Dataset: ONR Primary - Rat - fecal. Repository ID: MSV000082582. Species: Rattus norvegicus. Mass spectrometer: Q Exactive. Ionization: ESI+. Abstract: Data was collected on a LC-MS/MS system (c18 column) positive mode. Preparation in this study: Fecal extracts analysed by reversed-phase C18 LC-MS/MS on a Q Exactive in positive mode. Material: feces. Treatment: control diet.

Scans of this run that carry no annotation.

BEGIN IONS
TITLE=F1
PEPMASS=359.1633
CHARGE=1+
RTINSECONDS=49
359.163 100
227.140 13
84.081 11
133.032 6
282.100 6
304.299 6
51.989 5
END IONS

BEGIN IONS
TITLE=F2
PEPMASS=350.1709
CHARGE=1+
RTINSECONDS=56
350.172 100
122.071 17
156.059 15
84.081 15
272.140 14
339.949 8
189.030 7
END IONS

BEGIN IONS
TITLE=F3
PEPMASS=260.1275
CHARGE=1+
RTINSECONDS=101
260.128 100
141.066 47
120.045 14
232.108 11
237.909 7
214.091 6
208.909 6
137.078 6
93.917 6
74.017 5
59.977 5
END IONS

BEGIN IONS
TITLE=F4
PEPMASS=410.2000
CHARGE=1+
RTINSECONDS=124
84.081 100
237.095 82
70.066 64
86.096 55
139.081 53
233.950 51
152.192 44
END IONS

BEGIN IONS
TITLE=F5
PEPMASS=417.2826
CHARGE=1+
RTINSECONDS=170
417.283 100
86.097 6
84.081 6
70.065 6
112.076 5
116.070 4
400.114 4
332.394 4
225.160 4
72.081 3
184.911 3
55.055 2
END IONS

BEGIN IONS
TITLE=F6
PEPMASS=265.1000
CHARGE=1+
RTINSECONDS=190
265.098 100
247.078 19
206.085 7
200.936 5
70.066 4
120.884 4
END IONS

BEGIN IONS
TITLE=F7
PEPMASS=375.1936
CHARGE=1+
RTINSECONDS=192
170.060 100
171.064 29
375.193 24
315.134 15
210.128 10
273.161 9
84.081 8
275.139 4
301.156 4
86.097 4
249.085 4
215.082 4
130.087 4
160.897 2
130.066 2
290.812 2
END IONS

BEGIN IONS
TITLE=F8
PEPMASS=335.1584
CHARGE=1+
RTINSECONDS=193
335.155 100
222.074 47
236.089 41
178.084 36
178.048 14
291.133 13
147.959 10
90.000 10
288.102 10
75.882 9
133.146 9
331.391 9
124.995 9
END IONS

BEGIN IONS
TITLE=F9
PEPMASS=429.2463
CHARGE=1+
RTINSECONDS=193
429.248 100
112.076 13
86.097 11
385.181 11
70.066 10
411.235 9
84.081 8
301.122 7
277.155 7
224.066 7
426.695 7
358.840 6
421.249 6
317.112 6
153.151 6
72.081 5
END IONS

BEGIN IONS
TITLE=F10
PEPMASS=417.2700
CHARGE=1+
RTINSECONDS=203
417.276 100
399.319 4
170.914 3
72.081 3
51.014 2
END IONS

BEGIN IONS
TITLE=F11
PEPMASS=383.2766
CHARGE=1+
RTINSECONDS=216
383.277 100
195.113 13
152.071 8
224.111 7
223.108 6
176.821 6
59.993 4
END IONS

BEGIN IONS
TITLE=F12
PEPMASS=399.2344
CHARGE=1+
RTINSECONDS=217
399.235 100
86.097 5
251.177 5
301.787 3
371.083 3
353.073 3
127.113 3
238.999 3
67.058 2
183.972 2
END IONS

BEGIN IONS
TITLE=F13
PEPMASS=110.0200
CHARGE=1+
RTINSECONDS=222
87.004 100
96.009 12
77.999 11
88.005 4
67.055 3
86.007 3
72.937 3
90.948 3
END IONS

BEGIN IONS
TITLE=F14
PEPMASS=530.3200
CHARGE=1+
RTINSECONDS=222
124.043 100
335.237 54
206.085 33
253.160 8
353.249 8
512.307 6
209.134 5
131.086 5
199.152 4
55.055 4
197.133 4
466.424 4
469.823 4
95.086 4
142.908 3
62.930 3
137.096 3
END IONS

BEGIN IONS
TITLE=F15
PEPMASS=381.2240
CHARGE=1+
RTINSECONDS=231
381.224 100
59.050 39
131.072 24
52.902 17
END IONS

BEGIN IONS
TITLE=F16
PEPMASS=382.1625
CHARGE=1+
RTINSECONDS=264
382.163 100
131.050 5
287.178 4
266.157 4
66.910 3
END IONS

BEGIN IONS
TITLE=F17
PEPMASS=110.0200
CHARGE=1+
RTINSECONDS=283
87.004 100
96.010 12
77.999 11
67.055 7
88.004 5
86.007 3
END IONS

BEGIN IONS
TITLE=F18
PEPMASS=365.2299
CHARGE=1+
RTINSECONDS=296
365.231 100
307.268 12
126.053 5
242.873 5
139.984 4
END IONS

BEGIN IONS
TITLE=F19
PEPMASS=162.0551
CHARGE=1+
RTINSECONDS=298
162.055 100
84.960 27
105.070 10
139.982 9
150.900 6
END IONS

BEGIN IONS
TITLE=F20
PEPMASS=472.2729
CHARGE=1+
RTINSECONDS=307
449.258 100
431.247 73
80.948 41
413.237 14
450.258 5
432.250 5
126.162 5
107.086 4
114.063 4
111.032 4
186.200 4
141.166 4
92.918 3
72.944 3
59.891 3
END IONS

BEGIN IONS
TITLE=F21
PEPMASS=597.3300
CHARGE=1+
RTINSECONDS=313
341.187 100
228.102 75
180.102 35
369.182 24
342.189 11
162.055 9
116.070 8
209.099 7
300.925 7
466.409 6
64.977 5
112.873 5
END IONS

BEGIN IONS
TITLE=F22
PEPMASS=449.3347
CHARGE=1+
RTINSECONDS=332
449.336 100
75.027 61
92.053 12
175.149 8
430.314 8
431.321 8
58.937 5
113.048 5
93.070 5
END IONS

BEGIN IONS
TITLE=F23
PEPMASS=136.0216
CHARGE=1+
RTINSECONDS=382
136.022 100
107.086 5
93.070 3
131.168 3
117.891 3
110.039 3
75.019 3
114.905 2
END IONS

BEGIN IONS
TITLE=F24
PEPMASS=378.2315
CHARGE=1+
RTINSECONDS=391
337.205 100
355.216 71
319.195 46
378.234 4
337.245 4
356.219 4
320.201 3
338.209 3
219.248 3
314.206 2
284.169 2
137.967 2
95.086 2
END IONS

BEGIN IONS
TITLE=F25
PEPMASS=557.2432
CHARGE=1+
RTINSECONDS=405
421.270 100
90.977 34
489.260 29
422.277 7
463.001 6
301.013 5
195.886 5
128.139 5
68.888 5
244.731 5
190.169 4
51.071 4
END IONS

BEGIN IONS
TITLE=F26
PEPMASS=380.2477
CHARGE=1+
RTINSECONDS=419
380.249 100
339.221 91
357.232 39
321.211 35
340.225 8
105.863 6
279.206 6
END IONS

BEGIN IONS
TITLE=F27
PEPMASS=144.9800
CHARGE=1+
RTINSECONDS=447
121.966 100
62.930 17
103.956 12
144.982 5
END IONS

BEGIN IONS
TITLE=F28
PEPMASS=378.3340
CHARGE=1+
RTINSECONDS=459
378.335 100
184.889 12
311.892 3
180.014 3
117.965 2
END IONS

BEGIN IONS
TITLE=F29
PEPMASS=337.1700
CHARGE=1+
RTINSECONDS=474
189.006 100
337.167 58
64.978 50
174.990 44
239.058 34
225.042 33
185.011 28
203.022 27
143.000 12
211.026 12
199.026 10
171.032 10
140.985 10
181.052 9
157.016 8
197.010 7
153.021 7
112.987 7
END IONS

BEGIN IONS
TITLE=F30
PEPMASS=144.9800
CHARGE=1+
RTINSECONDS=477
121.966 100
62.930 19
103.956 11
144.982 5
END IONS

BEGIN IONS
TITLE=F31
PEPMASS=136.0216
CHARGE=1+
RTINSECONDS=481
136.022 100
107.086 7
109.076 4
95.060 4
125.944 3
98.949 3
111.968 3
53.998 3
END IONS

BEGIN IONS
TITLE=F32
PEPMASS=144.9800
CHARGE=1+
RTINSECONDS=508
121.966 100
62.930 18
103.956 11
144.982 6
END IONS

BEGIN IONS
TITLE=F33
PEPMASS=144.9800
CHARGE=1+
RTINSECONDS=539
121.966 100
62.930 18
103.956 12
144.982 6
END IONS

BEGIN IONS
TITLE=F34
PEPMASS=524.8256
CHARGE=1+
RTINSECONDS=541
184.889 100
252.877 56
320.864 25
260.983 4
END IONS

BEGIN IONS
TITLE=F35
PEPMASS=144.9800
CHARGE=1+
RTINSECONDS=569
121.966 100
62.930 19
103.956 11
144.982 6
END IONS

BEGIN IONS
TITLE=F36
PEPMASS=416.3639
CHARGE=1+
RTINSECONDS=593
151.076 100
416.365 54
191.106 26
150.068 24
177.091 12
152.080 11
205.123 9
57.071 2
169.966 2
END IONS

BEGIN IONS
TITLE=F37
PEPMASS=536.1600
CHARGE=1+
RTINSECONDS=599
299.062 100
167.056 43
91.057 23
149.045 19
344.977 15
73.047 13
281.051 11
300.062 10
239.095 9
415.038 8
359.028 7
223.064 6
225.043 6
283.031 6
221.084 3
195.971 3
263.958 2
END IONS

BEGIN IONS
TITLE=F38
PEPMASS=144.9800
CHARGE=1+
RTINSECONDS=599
121.966 100
62.930 19
103.956 12
144.982 6
END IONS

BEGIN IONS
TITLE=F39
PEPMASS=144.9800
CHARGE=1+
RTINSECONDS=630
121.966 100
62.930 20
103.956 12
144.982 6
END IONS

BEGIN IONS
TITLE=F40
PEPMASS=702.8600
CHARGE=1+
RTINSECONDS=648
226.952 100
90.977 60
158.964 55
294.938 8
362.927 6
111.110 5
436.348 5
618.801 5
479.736 4
606.351 4
END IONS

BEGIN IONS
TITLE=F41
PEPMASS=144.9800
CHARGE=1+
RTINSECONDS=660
121.966 100
62.930 18
103.956 11
144.982 7
END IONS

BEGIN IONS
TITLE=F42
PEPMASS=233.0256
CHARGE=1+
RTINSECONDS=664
104.008 100
87.977 44
147.014 21
105.004 8
151.976 6
150.171 6
56.033 6
62.982 5
END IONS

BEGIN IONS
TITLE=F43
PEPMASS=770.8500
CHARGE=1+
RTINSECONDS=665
226.952 100
158.964 44
90.977 42
362.926 8
423.867 7
151.017 6
END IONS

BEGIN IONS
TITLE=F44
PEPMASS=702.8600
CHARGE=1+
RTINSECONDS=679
226.952 100
158.964 60
90.977 60
246.149 4
584.956 4
437.506 4
510.885 4
60.032 3
114.076 3
END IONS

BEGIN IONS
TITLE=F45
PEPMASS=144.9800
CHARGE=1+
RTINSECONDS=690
121.966 100
62.930 19
103.956 13
144.982 6
END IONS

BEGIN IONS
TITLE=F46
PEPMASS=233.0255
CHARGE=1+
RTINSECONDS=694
104.008 100
87.977 46
147.015 32
105.004 16
END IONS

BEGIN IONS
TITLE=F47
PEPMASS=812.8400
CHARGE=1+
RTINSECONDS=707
200.952 100
64.978 51
336.928 24
90.977 13
158.964 9
404.914 8
226.952 7
END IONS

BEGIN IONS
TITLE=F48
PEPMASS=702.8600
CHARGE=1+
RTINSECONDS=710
226.952 100
158.964 60
90.977 52
362.927 6
64.978 5
274.079 5
214.059 4
241.039 4
469.397 4
373.666 4
263.858 4
183.918 4
391.337 4
457.887 4
406.423 3
54.071 3
63.029 3
END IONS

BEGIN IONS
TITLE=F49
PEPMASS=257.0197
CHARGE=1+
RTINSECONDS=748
111.089 100
189.032 16
84.960 16
251.887 8
74.002 6
END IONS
